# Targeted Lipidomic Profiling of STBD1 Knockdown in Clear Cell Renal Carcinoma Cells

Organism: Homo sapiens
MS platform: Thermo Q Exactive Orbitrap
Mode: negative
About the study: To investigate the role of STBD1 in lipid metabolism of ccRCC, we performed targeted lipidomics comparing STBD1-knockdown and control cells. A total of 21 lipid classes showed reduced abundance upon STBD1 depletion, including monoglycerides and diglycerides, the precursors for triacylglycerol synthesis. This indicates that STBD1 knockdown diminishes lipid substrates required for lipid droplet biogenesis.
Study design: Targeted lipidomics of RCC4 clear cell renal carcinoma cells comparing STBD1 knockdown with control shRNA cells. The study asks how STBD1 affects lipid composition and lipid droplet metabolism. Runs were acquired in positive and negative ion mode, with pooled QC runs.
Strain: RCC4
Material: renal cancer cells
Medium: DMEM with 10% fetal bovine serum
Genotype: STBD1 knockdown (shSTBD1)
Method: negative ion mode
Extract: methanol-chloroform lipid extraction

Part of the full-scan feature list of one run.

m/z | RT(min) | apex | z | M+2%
328.8613 | 20.71 | 1.8e4 | - | -
752.8211 | 20.71 | 1.6e4 | - | -
1008.7321 | 20.71 | 1.5e4 | - | -
870.8050 | 20.71 | 1.3e4 | - | -
226.9627 | 20.71 | 1.3e4 | - | -
312.8762 | 20.71 | 1.3e4 | - | -
649.8080 | 20.71 | 1.2e4 | - | -
734.8299 | 20.74 | 1.9e4 | - | -
708.8296 | 20.74 | 1.7e4 | - | -
452.8630 | 20.74 | 1.4e4 | - | -
622.7933 | 20.74 | 1.4e4 | - | -
588.8390 | 20.76 | 1.5e4 | - | -
384.8754 | 20.76 | 1.2e4 | - | -
350.8435 | 20.76 | 1.2e4 | - | -
548.8596 | 20.82 | 1.3e4 | - | -
788.5460 | 20.85 | 2.0e4 | - | -
215.8684 | 20.99 | 3.3e4 | - | -
217.8656 | 20.99 | 2.5e4 | - | -
804.5777 | 21.21 | 2.2e4 | - | -
215.8684 | 21.36 | 3.5e4 | - | -
205.8395 | 21.36 | 3.3e4 | - | -
207.8366 | 21.36 | 2.9e4 | - | -
217.8655 | 21.36 | 1.9e4 | - | -
229.9206 | 21.36 | 1.3e4 | - | -
443.8661 | 21.91 | 1.2e4 | - | -
642.8380 | 22.39 | 1.3e4 | - | -
346.8722 | 23.26 | 2.3e4 | - | -
348.8700 | 23.26 | 2.2e4 | - | -
692.8553 | 23.28 | 1.2e4 | - | -
